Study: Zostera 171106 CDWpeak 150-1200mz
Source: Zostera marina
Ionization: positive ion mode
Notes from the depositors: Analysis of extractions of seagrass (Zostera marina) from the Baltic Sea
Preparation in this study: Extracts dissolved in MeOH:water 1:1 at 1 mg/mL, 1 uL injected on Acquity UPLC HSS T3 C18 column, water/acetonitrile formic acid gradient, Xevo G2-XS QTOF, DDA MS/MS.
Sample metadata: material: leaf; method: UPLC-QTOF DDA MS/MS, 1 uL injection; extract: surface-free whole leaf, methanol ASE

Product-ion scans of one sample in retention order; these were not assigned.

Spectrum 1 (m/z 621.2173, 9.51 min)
m/z 193.0876/10.67 423.2463/15.87 432.0390/13.54 447.3044/11.45 453.3251/11.71 464.2987/11.97 473.3097/23.14 474.3119/10.93 477.3163/11.71 517.3346/13.01 531.3549/12.49 534.2621/10.93 548.3978/19.78 561.2494/20.30 561.2725/11.92 562.2720/26.81 565.2825/14.05 565.3522/27.22 565.3726/100.00 566.3569/18.74 566.3826/10.93 606.3922/10.41.

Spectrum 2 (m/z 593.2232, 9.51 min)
m/z 203.1121/49.09 211.0950/20.31 281.0546/46.82 323.1643/24.82 337.1227/29.34 420.3008/21.44 425.3332/46.26 447.3019/67.25 447.3180/91.81 447.3280/36.97 448.3118/36.48 449.3275/23.70 450.2964/36.09 463.3044/100.00 463.3250/59.32 464.3009/30.47 464.3213/74.72 464.7241/29.91 533.2627/49.09 551.3256/23.70 552.3600/23.64 582.0840/29.91.

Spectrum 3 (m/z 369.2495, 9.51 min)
m/z 161.1301/51.02 161.1409/34.63 175.1418/66.02 203.1786/59.44 215.1802/38.67 219.2126/65.10 229.1915/69.80 233.2254/38.67 235.2489/29.24 240.9776/45.28 243.2135/34.90 257.2287/31.12 259.2354/63.21 268.2639/50.92 287.2693/50.92 287.2844/37.15 306.8657/31.12 324.3125/42.45 325.3463/31.12 329.2396/42.45 339.2562/100.00 369.2441/88.48.

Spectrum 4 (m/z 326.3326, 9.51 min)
m/z 186.2160/4.80 186.2310/6.00 217.8853/5.82 243.8839/100.00 243.8994/14.56 244.8940/5.51 245.8737/13.10 245.8878/24.12 247.8795/9.88 284.3027/5.63.

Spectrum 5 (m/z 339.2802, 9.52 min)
m/z 150.1350/6.06 163.1471/11.08 177.1641/16.49 191.1764/4.88 205.1981/5.89 301.0747/100.00 302.0723/7.12 302.0856/6.19 303.2921/4.92 303.3054/18.86 304.3102/6.54 321.3115/22.06 321.3240/14.37.

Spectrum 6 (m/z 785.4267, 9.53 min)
m/z 243.0896/5.35 261.2217/5.22 289.1795/7.48 291.1893/7.14 317.2068/5.97 491.2684/15.43 492.2661/5.94 492.2938/4.25 507.2645/35.90 507.3016/5.13 508.2581/7.82 508.2786/4.32 519.2698/10.80 519.2971/100.00 520.2955/30.02 521.3073/16.68 535.2740/9.76 535.2988/37.38 536.2982/25.65 536.3265/4.39.

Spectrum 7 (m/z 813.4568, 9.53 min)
m/z 519.2961/100.00 520.2867/15.50 520.3087/11.04 535.2928/35.71 536.2842/9.50 536.3106/11.21 767.4622/4.61 767.4843/12.35 768.4681/4.85.

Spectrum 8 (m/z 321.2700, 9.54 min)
m/z 150.1428/6.21 163.1468/15.16 177.1654/6.03 180.9918/4.90 191.1773/5.46 205.1944/5.98 207.2125/6.40 219.2079/12.62 232.1797/4.52 233.2285/6.97 265.2630/8.76 303.3066/100.00 304.3036/29.61 304.3179/10.78 305.1327/5.37.

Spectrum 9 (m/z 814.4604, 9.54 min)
m/z 317.2161/4.07 489.2705/4.33 519.2946/100.00 519.3351/7.52 520.2960/13.37 520.3163/9.49 535.2924/73.57 536.2760/9.39 536.3024/31.02.

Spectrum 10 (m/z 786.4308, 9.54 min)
m/z 235.1515/23.82 243.0867/22.19 317.2081/16.31 387.2760/18.93 491.2646/100.00 492.2487/26.10 507.2515/32.18 507.2680/32.50 508.2619/38.17 519.2766/57.14 519.2994/91.52 519.3346/24.44 520.3023/15.71 520.3267/23.50 521.3102/50.26 522.3130/31.66 523.3246/15.66 535.2760/35.64 535.2963/94.56 536.3109/48.95 607.3661/16.31 786.4390/28.70.

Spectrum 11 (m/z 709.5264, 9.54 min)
m/z 236.1521/50.87 311.2762/37.06 327.3004/35.34 339.1716/46.55 428.3193/57.21 428.3360/36.77 446.3404/75.87 466.3458/55.20 480.3616/86.48 483.3860/43.11 495.3314/35.34 498.3809/87.59 499.3743/52.60 500.3989/56.89 552.3379/100.00 606.7003/39.66 625.4801/40.51 670.5272/41.38 694.6793/37.06.

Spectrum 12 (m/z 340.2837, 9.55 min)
m/z 301.0760/100.00 302.0804/14.32.

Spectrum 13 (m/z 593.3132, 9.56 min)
m/z 183.1351/38.46 191.1388/22.18 195.1063/21.43 269.2533/22.18 329.2175/23.65 333.2213/25.14 337.2813/48.05 380.1876/23.65 381.1482/28.09 393.2430/29.56 447.3029/57.03 447.3138/100.00 448.3296/22.18 450.3013/29.56 450.4457/24.40 459.2057/28.84 462.3344/29.56 463.3076/41.41 465.4079/26.62 495.2695/23.65 547.3342/28.09 549.7418/32.53.

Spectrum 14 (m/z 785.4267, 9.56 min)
m/z 251.1443/16.91 263.1674/13.16 296.1602/18.32 309.2644/23.50 335.2520/43.24 425.3519/16.91 454.2766/14.57 507.2552/63.92 507.2819/16.91 519.2889/100.00 519.3146/60.24 520.2900/24.64 520.3037/50.27 520.3304/13.63 521.3203/20.21 530.3760/16.45 535.2780/48.41 544.4602/16.91 551.3461/23.03 561.4556/14.10 613.3130/14.57 647.5269/22.55.

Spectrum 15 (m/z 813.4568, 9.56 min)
m/z 317.2049/4.14 519.2950/100.00 520.3016/40.70 520.3275/7.23 535.2933/70.72 535.3352/6.20 536.2738/5.94 536.3002/14.75.

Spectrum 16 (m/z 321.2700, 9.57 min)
m/z 177.1618/17.76 198.1442/45.80 205.0853/29.91 209.1275/28.98 209.2170/18.69 220.1692/16.82 224.1967/19.63 236.1715/18.69 241.9060/23.36 259.1378/19.63 268.8594/17.76 279.1058/30.83 280.1619/19.63 280.2634/18.69 281.0447/20.56 281.0551/19.63 282.0462/23.36 282.2197/42.99 284.2280/22.42 284.3029/100.00 284.3496/19.63 285.2575/17.76.

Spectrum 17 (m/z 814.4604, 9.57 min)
m/z 317.2024/4.13 335.2607/6.90 519.2877/100.00 519.3102/60.28 520.3010/37.90 520.3347/7.75 535.2955/72.98 536.2972/14.97 537.2878/7.32 651.4835/6.65.

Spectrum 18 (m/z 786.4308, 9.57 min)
m/z 185.0452/15.64 226.2091/14.03 293.1940/8.90 334.2281/10.52 409.2688/10.25 445.2762/12.14 507.2393/9.61 507.2621/39.22 508.2496/15.38 519.2284/10.52 519.2890/100.00 519.3160/28.59 520.3026/54.22 520.3533/8.90 521.3036/36.43 521.3268/31.84 521.3499/10.17 521.3735/11.33 533.2868/10.52 536.2953/11.06 549.3169/8.63 717.4544/12.14.

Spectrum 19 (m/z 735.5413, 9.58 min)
m/z 185.8315/46.01 269.2536/51.14 282.2925/61.37 289.2867/42.19 293.0453/42.19 309.2051/42.19 428.0651/43.45 436.2772/42.19 446.3522/100.00 455.2328/51.14 457.4007/85.64 474.3669/58.80 496.0165/43.45 586.7156/49.86 627.3928/53.68 701.5738/40.91 720.7004/66.50.

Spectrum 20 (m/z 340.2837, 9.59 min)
m/z 301.0740/100.00 301.0882/26.37 302.0772/5.78 302.0926/6.49.

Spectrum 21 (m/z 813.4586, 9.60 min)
m/z 259.2145/4.45 318.2183/4.21 519.2691/6.61 519.2960/73.13 520.2863/11.04 520.3116/9.46 535.2899/100.00 535.3357/5.96 536.2884/28.14 536.3127/4.17.

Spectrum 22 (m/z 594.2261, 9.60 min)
m/z 533.2556/100.00 534.2568/25.76 535.2560/4.99.

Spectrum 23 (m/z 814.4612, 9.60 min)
m/z 161.1304/5.37 281.0542/5.50 301.2219/4.98 317.2215/9.90 335.2410/5.63 373.1087/7.07 519.2784/17.24 519.3038/81.47 520.2933/29.60 520.3245/6.15 521.3107/6.42 521.7065/5.89 535.2648/15.98 535.2932/100.00 535.3314/5.89 535.3618/6.15 536.2889/27.13 536.3114/18.12 619.3538/7.20 647.3591/5.76 651.4760/13.10 715.4334/5.76.

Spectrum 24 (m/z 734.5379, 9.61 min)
m/z 263.2501/65.11 269.2361/59.29 280.1465/31.38 283.1542/55.78 293.2084/63.96 307.1798/33.71 322.3095/43.00 349.2479/100.00 446.3478/45.33 451.3739/47.65 456.3775/44.18 470.4801/43.00 475.4026/32.56 494.7733/31.38 499.3407/30.22 500.7410/30.22 506.3800/41.07 524.4020/43.00 564.3145/40.69 626.4136/30.22 629.4505/48.80 660.3586/30.22.

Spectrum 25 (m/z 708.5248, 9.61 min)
m/z 296.3129/40.31 311.2931/58.08 326.3015/56.46 344.0334/41.92 348.3041/45.15 407.1738/41.92 409.9003/48.38 430.2765/48.38 445.3869/43.54 446.3585/61.31 495.2773/96.77 496.2798/40.31 498.3584/50.00 516.1663/45.15 551.3061/100.00 553.3311/80.62 584.9408/48.38 605.5942/50.00 607.4041/40.31 633.4879/41.92 663.4580/59.69 669.4878/85.46.

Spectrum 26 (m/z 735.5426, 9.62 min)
m/z 163.1226/32.05 209.0898/34.62 361.2397/34.62 389.3052/38.46 404.1897/66.65 407.2039/37.18 407.3052/32.05 429.8315/32.05 446.3551/100.00 463.4093/35.90 465.2697/43.61 477.3542/34.62 496.3781/32.05 507.3119/56.43 519.3129/32.05 524.4141/40.61 573.2476/48.72 611.1943/42.29 631.0765/34.62 635.6771/35.90 694.5872/32.05 717.1649/41.02.

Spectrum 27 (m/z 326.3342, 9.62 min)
m/z 243.8849/11.21 284.2949/100.00 285.2817/5.08 285.3058/19.21.

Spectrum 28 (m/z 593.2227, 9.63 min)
m/z 185.0813/15.92 209.1234/13.39 210.0883/12.30 241.1572/19.55 277.3434/12.66 295.1590/17.73 305.1726/11.22 385.2822/11.94 439.6692/14.48 448.2992/22.07 463.3792/23.52 463.8560/13.39 465.3121/38.72 475.3689/17.37 499.2754/16.57 524.5012/12.66 533.2530/100.00 533.2824/18.09 534.2289/12.66 534.2697/90.12 535.2520/15.20 582.1287/11.58.

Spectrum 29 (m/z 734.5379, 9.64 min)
m/z 208.0406/62.51 291.2070/85.02 295.1159/60.00 335.2108/77.53 337.0954/70.04 394.2710/62.51 411.3225/62.51 419.3195/72.51 429.3403/60.00 462.3250/90.04 478.3717/95.07 479.3397/62.51 481.2295/60.00 535.4369/70.04 562.4608/77.53 574.5085/100.00 577.3919/65.02 587.5040/90.04 647.2904/65.02 675.5110/77.53 721.7183/75.02 734.5439/94.98.

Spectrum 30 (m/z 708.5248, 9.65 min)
m/z 269.2520/62.71 283.2755/80.62 284.2751/47.78 285.3048/43.29 286.2865/50.75 305.1201/44.80 403.2850/85.07 474.3828/50.75 485.6947/55.24 495.2468/61.20 498.3634/53.73 536.4371/59.73 551.3170/67.19 556.3439/83.63 571.3502/82.13 607.4006/55.24 649.4062/46.27 663.4714/46.27 669.4665/100.00 671.1395/50.75 672.4648/89.59 674.5314/62.71.

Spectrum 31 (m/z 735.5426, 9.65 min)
m/z 252.9704/18.26 265.1390/18.88 268.1249/17.62 277.2105/16.37 353.2308/17.00 415.2854/16.37 415.9480/16.37 419.4193/18.88 424.3300/17.62 446.3521/22.66 456.3874/17.62 474.3854/24.56 474.4137/15.11 475.3431/17.62 475.3821/15.74 496.3725/40.28 556.9139/33.35 579.4168/19.52 640.8667/23.30 655.4665/22.04 688.4567/24.56 735.5411/100.00.

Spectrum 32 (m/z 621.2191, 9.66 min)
m/z 284.3057/20.94 367.1758/19.60 388.1747/15.54 426.3694/16.21 451.2785/14.87 454.8163/75.03 463.3151/35.15 463.3536/43.92 466.4027/16.21 467.4272/17.57 495.3210/15.54 547.4185/25.00 561.2589/25.00 563.6657/21.63 564.6541/18.25 565.3595/100.00 566.3531/14.87 566.3745/16.21 580.7944/18.92 585.0620/14.87 585.4036/16.90 593.3776/27.71.

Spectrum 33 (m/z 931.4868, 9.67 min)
m/z 283.2650/9.44 311.2904/6.40 519.3003/13.72 520.3113/7.97 653.3193/56.09 653.3580/5.46 654.3094/8.06 654.3360/7.92 681.3535/100.00 682.3456/41.30 683.3641/11.81 769.4814/8.53 769.5122/9.97 770.4908/11.02.

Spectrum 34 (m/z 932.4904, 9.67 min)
m/z 311.2971/18.42 335.2608/5.32 405.1347/4.58 491.2675/5.02 519.2993/12.28 653.3068/19.84 653.3361/23.93 653.3558/6.96 654.3250/9.43 681.3481/100.00 681.4086/4.02 682.3395/18.14 682.3655/21.21 683.3413/4.67 769.4812/5.97 769.5112/5.52 770.4774/4.19.

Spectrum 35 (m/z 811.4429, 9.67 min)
m/z 212.0188/4.30 236.0666/4.85 243.0777/5.92 280.2686/5.11 289.1711/4.17 315.1987/33.41 467.4047/4.44 470.7926/4.30 519.2590/4.17 519.2958/100.00 520.2958/20.86 529.5579/4.04 530.3606/8.07 533.2269/11.17 533.2629/13.42 533.2809/57.07 534.2488/8.75 534.2857/16.41 559.4829/4.30 641.4202/4.17 650.4399/4.98 765.4689/5.65.

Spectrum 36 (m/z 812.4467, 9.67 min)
m/z 159.1123/5.94 185.0457/5.24 243.0829/6.98 277.1702/5.42 315.1987/14.85 439.3232/6.47 519.2982/100.00 519.3159/24.64 519.8615/6.47 520.2851/11.88 520.3080/23.58 529.3909/5.77 533.2336/5.94 533.2789/52.04 534.2565/8.38 534.2892/14.15 556.4735/7.16 557.4680/7.16 559.4951/8.56 649.4772/8.38 680.1663/5.07 780.3997/6.12.

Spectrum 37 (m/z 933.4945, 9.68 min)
m/z 283.2509/6.45 283.2662/13.48 311.2975/60.93 312.2973/6.71 405.1380/13.50 492.2774/5.67 520.2927/10.36 653.2916/5.47 653.3315/9.83 654.3113/24.01 654.3341/18.42 655.3195/5.93 681.3395/16.42 681.3717/28.87 682.3610/100.00 683.3438/10.87 683.3691/9.71 770.4890/7.35 770.5198/16.73 771.5021/9.97 931.5422/4.94 931.5740/6.72.

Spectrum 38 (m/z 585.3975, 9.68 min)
m/z 159.1168/58.20 191.1763/42.62 201.1647/43.45 203.1816/33.60 213.1645/45.88 215.1424/40.21 215.1901/76.25 259.2100/36.89 273.1824/71.31 283.2380/41.80 287.2422/71.31 288.2823/35.24 295.2322/34.42 337.2806/100.00 341.3169/38.51 344.2638/33.60 475.3979/38.51 493.4034/33.60 493.4182/68.84 494.4134/44.21 501.3581/38.51 544.2164/34.42.

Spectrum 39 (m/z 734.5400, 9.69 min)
m/z 253.0689/44.16 279.1164/47.67 309.2821/54.65 370.3567/29.06 428.3065/33.71 446.3441/100.00 446.3760/26.74 456.3711/47.67 474.3561/29.06 474.3801/48.82 474.3998/27.90 476.3911/44.16 480.3835/73.23 491.4518/31.39 494.6531/30.22 498.4055/27.90 506.3857/47.67 532.8641/43.02 573.4769/30.22 576.3638/34.88 700.3910/38.37 702.5081/27.90.

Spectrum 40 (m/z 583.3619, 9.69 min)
m/z 161.0955/44.24 171.1179/100.00 173.1373/72.12 174.0981/40.38 187.1493/78.86 215.1807/88.48 219.1771/59.62 227.1844/40.38 231.1756/97.12 261.2158/46.14 267.2195/52.88 278.2162/47.12 285.2241/42.31 307.2360/53.86 309.2479/57.71 335.2643/99.02 337.2751/56.74 343.2448/42.31 376.2538/42.31 493.4117/46.14 511.4301/49.05 567.4380/81.74.

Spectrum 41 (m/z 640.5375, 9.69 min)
m/z 283.2652/100.00 284.2593/5.35 284.2739/11.30 311.2864/5.25 536.2797/8.83 552.2654/9.09 580.2812/6.04.

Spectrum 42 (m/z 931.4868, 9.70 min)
m/z 311.3017/4.16 347.0929/4.08 519.2884/6.11 519.3098/6.06 653.3148/37.49 653.3459/9.56 654.3174/11.69 681.3520/100.00 682.3509/28.15 769.4703/7.81 769.5096/4.45 770.5090/4.15.

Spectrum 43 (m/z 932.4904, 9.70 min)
m/z 283.2641/4.94 311.3058/6.41 405.1389/5.39 519.2856/6.50 519.3094/5.85 653.3102/19.78 653.3318/11.87 654.3474/6.37 681.3514/100.00 682.3508/24.36 683.3649/6.48 769.4979/6.40 769.5244/7.48 770.4850/9.85.

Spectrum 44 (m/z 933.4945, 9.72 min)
m/z 283.2658/22.60 309.2791/8.00 311.2874/28.01 311.3017/33.27 335.2488/8.63 519.3019/10.12 520.2971/14.76 534.3478/10.36 653.2725/7.69 653.2980/15.02 653.3292/16.57 654.3174/42.86 681.3604/63.12 682.3188/12.08 682.3560/100.00 682.3798/30.64 683.3447/25.77 683.3708/28.22 769.4981/8.16 770.4950/22.45 771.4804/13.35 772.4893/9.42.

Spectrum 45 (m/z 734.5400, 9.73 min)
m/z 167.0737/65.67 169.0492/58.19 187.1448/40.29 188.1550/35.81 215.1866/37.29 236.0787/40.29 239.1622/38.81 277.1412/41.77 307.2406/56.71 353.3407/50.72 417.2058/46.25 419.2784/47.76 435.2617/47.76 477.3301/40.29 479.2437/50.72 479.3521/43.29 522.1213/37.29 545.3608/41.77 622.3005/52.24 633.2366/100.00 663.4599/37.29 666.0003/53.72.

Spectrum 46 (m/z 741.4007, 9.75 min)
m/z 491.2631/100.00 492.2693/20.72.

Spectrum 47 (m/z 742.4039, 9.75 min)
m/z 491.2636/100.00 492.2680/25.42.

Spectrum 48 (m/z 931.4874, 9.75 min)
m/z 183.1253/10.97 283.2564/7.75 283.2657/8.28 311.2839/6.34 311.3092/9.43 347.0905/12.25 406.1383/7.95 491.2826/8.75 492.1830/9.07 519.3021/11.93 639.7250/5.88 653.3209/51.20 654.3268/13.68 655.3438/8.75 681.2930/7.20 681.3509/100.00 681.3870/13.71 682.3380/30.69 682.3789/17.49 769.4957/10.82 770.4810/5.88 842.4485/11.61.

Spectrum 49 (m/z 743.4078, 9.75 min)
m/z 491.2654/51.65 492.2679/100.00 493.2744/10.76.

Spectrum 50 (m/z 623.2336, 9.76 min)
m/z 545.2596/100.00 546.2422/8.17 546.2713/19.73 547.2593/4.05 573.2491/15.76 605.2553/7.57 605.2800/36.06 606.2587/6.03 606.2852/11.35 607.2839/4.77.

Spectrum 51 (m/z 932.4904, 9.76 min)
m/z 283.2576/22.49 283.2743/4.69 284.2796/4.98 311.2950/40.45 347.0986/4.39 405.1373/6.88 519.3028/4.75 521.3067/5.81 653.3026/14.31 653.3428/6.25 654.3135/25.36 654.3474/7.22 655.3061/4.51 676.5195/5.70 681.3221/17.43 681.3514/100.00 681.3945/11.65 682.3501/49.87 682.3772/10.32 683.3434/5.82 753.9664/4.63 769.4919/5.57.

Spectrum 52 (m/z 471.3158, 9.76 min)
m/z 162.0719/41.68 178.8652/33.35 213.1667/33.35 220.1076/33.35 257.7413/31.68 269.1611/45.00 270.0278/100.00 281.1388/40.00 289.2277/30.00 315.7407/61.68 325.7653/33.35 355.1615/41.68 357.3108/35.00 365.1655/76.70 432.1891/30.00 444.4445/30.00 458.2422/31.68 465.3095/78.32.

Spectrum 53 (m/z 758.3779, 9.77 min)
m/z 181.0838/24.91 221.1369/31.57 280.3070/42.11 302.2166/22.11 368.3337/22.11 414.3896/25.27 474.3643/22.11 475.3394/83.15 475.3964/29.47 476.3319/61.04 476.3589/35.79 482.5577/22.11 485.3144/22.11 489.3376/25.27 503.3764/100.00 505.3860/28.42 579.5253/41.06 601.5374/45.29 601.5537/25.27 606.2436/34.74 654.5246/48.41 656.5587/45.26.

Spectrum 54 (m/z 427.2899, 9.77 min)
m/z 161.1281/9.09 190.0239/7.11 211.0956/13.43 231.0253/7.11 231.0879/7.90 239.0265/7.90 262.9573/7.90 263.2520/8.29 276.1750/8.29 309.2704/7.11 309.2857/21.72 311.2935/100.00 312.3027/7.90 315.1298/7.90 325.3269/9.09 343.2450/9.48 355.1421/8.69 355.2949/9.88 375.3365/7.90 385.8861/7.51 386.3141/11.06 389.3674/9.48.

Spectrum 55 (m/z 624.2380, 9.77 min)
m/z 545.2558/100.00 546.2607/41.67 573.2556/15.34 574.2589/6.45 605.2795/36.08 606.2734/12.38 606.3037/8.45.

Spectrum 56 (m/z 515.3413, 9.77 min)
m/z 173.0639/23.46 195.9033/27.16 240.2252/59.28 241.1058/29.64 244.0318/23.46 250.1574/29.64 263.1249/23.46 269.1086/22.23 332.2288/23.46 339.0776/22.23 382.2757/25.93 394.2154/23.46 403.2769/32.10 440.2444/25.93 469.2789/28.39 471.3191/25.93 473.2942/27.16 474.3882/33.34 477.4147/23.46 487.2505/24.69 499.3729/27.16 515.3456/100.00.

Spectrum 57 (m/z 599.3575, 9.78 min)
m/z 151.0725/7.50 165.0867/27.49 165.0994/23.38 173.1352/9.10 185.1358/11.60 215.1417/8.39 221.1479/100.00 221.1599/54.83 222.1568/41.41 231.1433/9.99 241.1637/8.75 248.1805/10.17 251.1809/9.46 273.1844/7.67 287.2056/38.38 299.1869/7.67 327.2263/8.75 418.2890/8.75 427.2685/7.86 440.2935/7.67 467.3125/7.32 507.3546/7.32.

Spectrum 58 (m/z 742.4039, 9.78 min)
m/z 307.2241/4.39 350.7381/6.12 439.7863/5.21 469.2840/5.48 473.3759/4.02 491.2623/100.00 491.3038/12.84 492.2538/16.22 492.2738/21.60 492.3049/4.02 562.4186/4.02 577.3430/9.68 597.5149/4.84.

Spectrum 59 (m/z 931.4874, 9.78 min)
m/z 227.9157/8.39 261.2242/6.25 283.2505/11.28 283.2682/17.64 311.2897/53.94 311.3039/14.50 312.2893/6.79 355.1551/7.14 365.1057/10.38 491.2762/9.46 492.8546/10.53 653.3144/69.40 654.3397/21.78 681.3504/100.00 682.3477/26.24 682.3860/7.32 683.3276/8.57 683.3712/10.89 769.4993/11.92 769.5242/22.89 770.5170/11.96 796.8000/7.32.

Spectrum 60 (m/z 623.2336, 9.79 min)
m/z 545.2549/100.00 545.2750/21.28 546.2330/6.61 546.2631/23.74 547.2730/8.57 573.2354/8.09 573.2604/8.34 574.2587/4.00 605.2637/23.55 605.2828/47.88 606.2491/4.66 606.2772/13.79.

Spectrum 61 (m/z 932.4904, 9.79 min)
m/z 267.2823/6.59 283.2630/45.24 311.2951/62.84 347.1025/15.37 491.2697/6.37 517.4854/12.96 519.3024/13.39 520.2908/10.32 558.9587/7.46 563.4092/9.00 653.3004/20.28 653.3185/42.25 653.3588/23.00 654.3465/14.41 674.5042/7.03 681.3139/16.03 681.3568/100.00 682.3657/51.83 683.3644/11.64 735.2865/7.24 769.4947/29.92 770.4999/34.20.

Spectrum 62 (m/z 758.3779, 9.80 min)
m/z 181.0773/26.83 181.0908/37.57 291.0870/25.61 309.1864/29.27 340.1983/31.71 437.3317/29.27 454.3719/29.27 475.3535/54.88 478.1491/30.49 478.3972/63.43 488.9045/31.71 491.3278/46.34 503.3624/100.00 505.3615/31.71 589.5008/39.01 601.5094/39.01 602.5228/39.01 603.3704/37.79 655.8280/74.41 697.4854/29.27 716.4459/53.66 746.6579/26.83.

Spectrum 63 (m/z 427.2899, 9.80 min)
m/z 175.1510/23.42 268.0331/21.61 291.2022/18.00 309.2784/100.00 309.2943/16.21 311.2940/87.33 342.0142/16.21 368.3939/22.51 385.2393/17.12 408.2104/17.12 411.7221/17.12 425.4209/16.21 427.2918/55.86.
